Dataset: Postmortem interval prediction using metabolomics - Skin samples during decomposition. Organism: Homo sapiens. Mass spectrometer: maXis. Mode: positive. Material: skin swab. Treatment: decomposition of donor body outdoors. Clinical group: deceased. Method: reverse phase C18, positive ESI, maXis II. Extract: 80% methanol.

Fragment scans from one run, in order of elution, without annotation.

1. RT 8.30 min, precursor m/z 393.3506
strong (>30%): 393.354 83.085
medium (5-30%): 274.266 267.206 239.179 149.129 139.141 134.104 123.104 109.105

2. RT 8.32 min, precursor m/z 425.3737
strong (>30%): 423.369 423.201 245.191 207.171 205.199 189.169 187.146 180.988 162.978 83.055

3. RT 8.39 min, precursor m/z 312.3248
strong (>30%): 147.112 124.075 102.095

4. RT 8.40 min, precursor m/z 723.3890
strong (>30%): 723.390 337.106
medium (5-30%): 720.548 667.314 537.211 447.294 423.341 413.240 383.164 115.074

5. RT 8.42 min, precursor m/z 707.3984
strong (>30%): 707.393
medium (5-30%): 654.350 653.341 652.306 551.280 365.135 337.102 233.172 187.052 117.094

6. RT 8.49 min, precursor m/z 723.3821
strong (>30%): 723.389
medium (5-30%): 721.396 667.321 611.257 555.210 481.138 465.213
weak (<5%): 721.591 721.363 612.245

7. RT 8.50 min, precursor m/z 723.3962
strong (>30%): 723.391
medium (5-30%): 667.335
weak (<5%): 721.418 611.273 593.265 593.239 555.208 465.202 409.142 337.111

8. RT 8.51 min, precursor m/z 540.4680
strong (>30%): 540.463 174.118
medium (5-30%): 282.285 281.297 256.247 245.193 207.101 159.115 128.098 120.076

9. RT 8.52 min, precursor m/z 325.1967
strong (>30%): 325.198
medium (5-30%): 279.269 269.140 269.093 245.122
weak (<5%): 323.168 187.151 186.182 181.154 145.102

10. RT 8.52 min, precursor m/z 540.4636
strong (>30%): 538.438 537.524 522.459 293.214 282.292 282.270 174.159 174.005 157.100 139.095

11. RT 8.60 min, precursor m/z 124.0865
strong (>30%): 124.086
medium (5-30%): 124.045 123.065

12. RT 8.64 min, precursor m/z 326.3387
strong (>30%): 326.337
weak (<5%): 324.336 307.011 294.180 293.976 288.155 287.161 257.234 156.991 97.090

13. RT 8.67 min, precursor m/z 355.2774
strong (>30%): 355.278
medium (5-30%): 353.369 340.352 315.065 313.296 297.222 275.242 271.201 185.127 111.124

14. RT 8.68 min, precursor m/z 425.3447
strong (>30%): 423.415 423.366 423.317 423.242 409.359 217.164 180.995 162.984 131.091 95.085

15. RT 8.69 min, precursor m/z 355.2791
strong (>30%): 355.279
medium (5-30%): 313.270 300.268 295.307 277.299 211.134 141.124 114.085 95.084 83.092

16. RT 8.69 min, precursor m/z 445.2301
strong (>30%): 443.386 443.353 429.355 411.354 393.314 286.232 213.167 190.156 175.114 163.147

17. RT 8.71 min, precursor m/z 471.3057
strong (>30%): 471.306
medium (5-30%): 469.369 469.272 450.445 333.671 328.064 269.195 247.232 95.086
weak (<5%): 185.196

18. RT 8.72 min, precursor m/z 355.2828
strong (>30%): 355.280
medium (5-30%): 353.362 353.198 299.244 229.215 227.126 171.133 169.189 97.100

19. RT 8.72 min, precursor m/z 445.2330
strong (>30%): 443.329 389.182 385.351 383.336 315.100 193.205 167.065 98.106 97.099 95.055

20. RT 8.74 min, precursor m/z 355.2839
strong (>30%): 353.324 353.282 353.213 349.321 338.336 313.302 297.241 297.187 196.143 125.131

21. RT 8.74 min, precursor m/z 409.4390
strong (>30%): 407.366 407.320 334.245 288.919 264.196 217.178 197.226 111.124 97.099 85.107

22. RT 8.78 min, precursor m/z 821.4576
strong (>30%): 819.624 819.571 818.592 665.349 349.190 311.301 264.121 263.018 251.127 207.177

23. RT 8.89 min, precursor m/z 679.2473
strong (>30%): 663.456 366.142 365.136 337.103
medium (5-30%): 677.482 677.429 664.469 607.405 495.249 327.081

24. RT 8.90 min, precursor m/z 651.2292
strong (>30%): 338.112 337.108
medium (5-30%): 649.467 635.337 634.592 577.437 412.366 338.065 185.135 123.083

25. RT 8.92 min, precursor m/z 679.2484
strong (>30%): 365.133 340.351 337.107
medium (5-30%): 663.456 607.387 551.338 551.315 496.255 366.140 117.092

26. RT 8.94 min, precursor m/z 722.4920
strong (>30%): 664.435 663.452 551.330 495.262 439.202 383.133 327.076
medium (5-30%): 607.388 496.268 495.217

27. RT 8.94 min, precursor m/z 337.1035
strong (>30%): 337.102
weak (<5%): 335.271 335.045 321.328 321.303 303.303 135.094 110.107 85.102 76.053

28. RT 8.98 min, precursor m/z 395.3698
strong (>30%): 393.226 275.275 242.196 241.190 159.118 147.118 145.089 143.089 123.113 95.089

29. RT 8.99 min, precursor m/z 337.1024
strong (>30%): 337.100
weak (<5%): 335.246 335.164 321.293 258.867 207.206 207.095 163.150 123.119 121.097

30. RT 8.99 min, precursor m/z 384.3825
strong (>30%): 382.337 327.214 268.247 224.218 216.034 159.123 147.109 121.093 111.108 100.077

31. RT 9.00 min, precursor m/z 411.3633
strong (>30%): 409.242 301.245 295.227 271.250 231.172 207.209 205.173 175.108 163.140 127.149

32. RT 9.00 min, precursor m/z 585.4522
strong (>30%): 412.363 411.363
medium (5-30%): 583.456 374.325 333.196 317.171 283.244 248.199 189.152 189.107

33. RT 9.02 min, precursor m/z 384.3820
strong (>30%): 350.142 339.315 229.124 177.062 149.116 97.093
medium (5-30%): 368.688 366.971

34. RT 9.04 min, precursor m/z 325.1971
strong (>30%): 325.198
medium (5-30%): 323.227 323.196 308.189 224.204 212.077
weak (<5%): 269.113

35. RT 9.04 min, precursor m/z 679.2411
strong (>30%): 366.139 365.136 337.103
medium (5-30%): 677.460 676.584 603.489 367.126 338.103 337.061 215.166

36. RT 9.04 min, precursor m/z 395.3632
strong (>30%): 395.362
medium (5-30%): 337.287 337.115 235.226 189.178 165.089 157.086 145.098 133.105 109.089

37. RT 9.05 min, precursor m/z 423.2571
strong (>30%): 423.252 367.190 350.180 207.176 180.988 162.976
medium (5-30%): 237.057 217.199 216.177 198.989

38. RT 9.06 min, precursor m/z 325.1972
strong (>30%): 325.200
medium (5-30%): 305.330 291.187 270.136 268.143 262.822 224.141 210.156 193.061 154.996

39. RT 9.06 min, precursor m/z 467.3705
strong (>30%): 467.373
medium (5-30%): 465.344 448.270 447.430 393.353 343.206 312.194 293.142 175.102 97.105

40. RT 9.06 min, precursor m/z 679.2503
strong (>30%): 365.136 337.108
medium (5-30%): 677.578 677.490 676.583 675.523 366.143 365.059 338.105 267.119

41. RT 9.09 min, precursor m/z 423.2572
strong (>30%): 423.256 311.122 293.121 237.056 198.999 180.989
medium (5-30%): 405.357 378.081 261.229 121.105

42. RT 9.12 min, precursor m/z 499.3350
strong (>30%): 499.336
medium (5-30%): 497.360 497.327 481.382 457.337 437.396 398.336 383.262 195.174 191.090

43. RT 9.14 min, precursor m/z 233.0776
strong (>30%): 233.079
medium (5-30%): 192.087 168.877

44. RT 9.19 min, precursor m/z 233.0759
strong (>30%): 233.073
medium (5-30%): 233.151 233.027 232.194

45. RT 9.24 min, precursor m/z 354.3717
strong (>30%): 352.183 338.340 130.112

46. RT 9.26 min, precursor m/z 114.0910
strong (>30%): 114.093
medium (5-30%): 114.069
weak (<5%): 113.568

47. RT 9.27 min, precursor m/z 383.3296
strong (>30%): 383.331
medium (5-30%): 367.333 364.261 327.081 285.260 187.149 185.117 97.098 95.080 93.066

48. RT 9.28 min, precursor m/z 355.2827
strong (>30%): 355.278
medium (5-30%): 297.159 294.996 258.854 186.985 154.072 83.090
weak (<5%): 163.896

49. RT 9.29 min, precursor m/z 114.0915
strong (>30%): 114.089
medium (5-30%): 114.159 114.055

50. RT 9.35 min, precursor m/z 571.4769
strong (>30%): 411.363
medium (5-30%): 413.381 412.365 337.088 261.135
weak (<5%): 284.306 217.077 187.131 138.050 98.092

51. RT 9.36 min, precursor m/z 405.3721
strong (>30%): 405.373
medium (5-30%): 385.339 279.251 238.199 233.192 164.064 163.075 153.065 139.076 109.097

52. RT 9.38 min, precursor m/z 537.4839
strong (>30%): 537.479
medium (5-30%): 497.361 245.233 179.124 165.117 125.100 123.119 109.103 109.087 97.103

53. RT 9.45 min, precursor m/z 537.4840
strong (>30%): 537.490
medium (5-30%): 518.492 495.147 179.134 175.151 123.123 119.093 97.099 95.089 95.075

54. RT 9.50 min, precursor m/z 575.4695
strong (>30%): 575.466
medium (5-30%): 573.438 407.066 376.315 338.117 337.086 319.231 319.202 173.096 154.090

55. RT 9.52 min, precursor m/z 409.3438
strong (>30%): 409.341
medium (5-30%): 391.315 368.383 215.144 201.124 177.165 158.108 141.165 107.045 105.073

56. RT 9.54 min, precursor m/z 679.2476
strong (>30%): 365.135 337.104
medium (5-30%): 677.539 676.580 367.141 366.143 366.093 338.115 283.259
weak (<5%): 161.105

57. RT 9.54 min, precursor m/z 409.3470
strong (>30%): 409.343
medium (5-30%): 407.387 368.096 267.277 213.110 211.137 180.194 111.112 109.109 81.059

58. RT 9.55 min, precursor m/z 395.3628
strong (>30%): 395.364 337.102 159.119
medium (5-30%): 377.318 298.271 296.112 221.217 205.175 126.134 121.095

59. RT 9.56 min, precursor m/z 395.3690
strong (>30%): 395.367
medium (5-30%): 393.418 393.357 337.103 201.140 167.184 159.112 135.117 112.124 83.091

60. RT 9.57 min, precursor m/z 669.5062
strong (>30%): 667.541 666.537 652.575 365.143 323.248 299.258 297.245 295.182 227.185 196.091

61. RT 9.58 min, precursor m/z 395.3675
strong (>30%): 393.232 377.329 338.061 337.097 203.177 201.044 157.106 145.071 133.096 121.077

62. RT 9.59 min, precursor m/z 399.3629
strong (>30%): 397.390 376.918 340.154 337.108 227.182 199.160 159.126 139.142 126.143 109.057

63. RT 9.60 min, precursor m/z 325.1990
strong (>30%): 323.302 323.180 284.921 280.163 249.901 240.863 180.091 133.108

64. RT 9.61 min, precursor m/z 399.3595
strong (>30%): 399.363 397.374
medium (5-30%): 339.310 287.236 187.155 178.167 177.172 177.127 135.115 111.122

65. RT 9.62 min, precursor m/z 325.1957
strong (>30%): 325.199
medium (5-30%): 283.014 279.897 252.909 243.884 211.045 156.100 102.059

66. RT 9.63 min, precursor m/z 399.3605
strong (>30%): 399.362 177.138 151.111 95.088
medium (5-30%): 397.362 381.334 202.172 198.138 161.123 157.093

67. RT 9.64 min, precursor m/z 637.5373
strong (>30%): 637.533
medium (5-30%): 635.558 635.518 635.355 634.529 338.206 325.196 324.137 225.065 209.120

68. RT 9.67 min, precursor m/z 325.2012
strong (>30%): 284.913 261.895 261.794 165.095 162.096 115.964

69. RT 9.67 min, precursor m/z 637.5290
strong (>30%): 635.566 581.373 339.162 309.280 294.254 259.197 239.155 165.137 159.123 139.080

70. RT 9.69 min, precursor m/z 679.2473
strong (>30%): 365.137 337.099
medium (5-30%): 677.479 676.624 676.471 399.276 367.150 366.146 338.104 283.251

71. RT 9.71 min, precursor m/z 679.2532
strong (>30%): 365.137 337.099
medium (5-30%): 677.572 676.593 366.133 338.114 338.089 283.259
weak (<5%): 284.269 123.079

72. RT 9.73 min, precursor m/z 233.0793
strong (>30%): 233.078
medium (5-30%): 207.126 174.994

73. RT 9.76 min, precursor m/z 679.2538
strong (>30%): 365.134 337.105
medium (5-30%): 676.650 676.573 675.513 366.129 338.108 284.268 283.254 166.124

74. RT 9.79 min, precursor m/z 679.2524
strong (>30%): 366.138 365.135 337.105
medium (5-30%): 367.142 338.104 283.259
weak (<5%): 677.555 677.483

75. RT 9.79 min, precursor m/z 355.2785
strong (>30%): 353.275 353.065 351.884

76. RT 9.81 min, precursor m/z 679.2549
strong (>30%): 365.134 337.103
medium (5-30%): 677.511 366.137 338.108 283.265
weak (<5%): 366.059 243.096

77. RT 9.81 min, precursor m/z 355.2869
strong (>30%): 355.285
medium (5-30%): 338.343 221.125

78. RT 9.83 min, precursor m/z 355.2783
strong (>30%): 355.278
medium (5-30%): 353.178 297.204 265.189 205.193 133.087 108.015

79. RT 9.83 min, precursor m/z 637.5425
strong (>30%): 637.547
medium (5-30%): 635.490 635.457 621.426 467.022 427.219 337.109 325.179 302.216 164.994

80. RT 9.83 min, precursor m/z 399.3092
strong (>30%): 399.315
medium (5-30%): 397.343 397.286 381.421 340.089 219.193 95.082
weak (<5%): 331.190

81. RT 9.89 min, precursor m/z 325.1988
strong (>30%): 325.194
medium (5-30%): 284.905 279.910 258.915

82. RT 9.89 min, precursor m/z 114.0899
strong (>30%): 114.090
medium (5-30%): 78.783

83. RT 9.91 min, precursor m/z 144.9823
strong (>30%): 144.980 121.966
medium (5-30%): 131.954 123.959 121.937 103.962 103.947 84.114

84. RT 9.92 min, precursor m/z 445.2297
strong (>30%): 445.226
medium (5-30%): 443.340 443.237 399.877 389.169 371.101 259.038 231.048 180.992 128.946

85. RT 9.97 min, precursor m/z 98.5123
strong (>30%): 90.945 87.004
medium (5-30%): 97.007 96.010 77.999 76.934
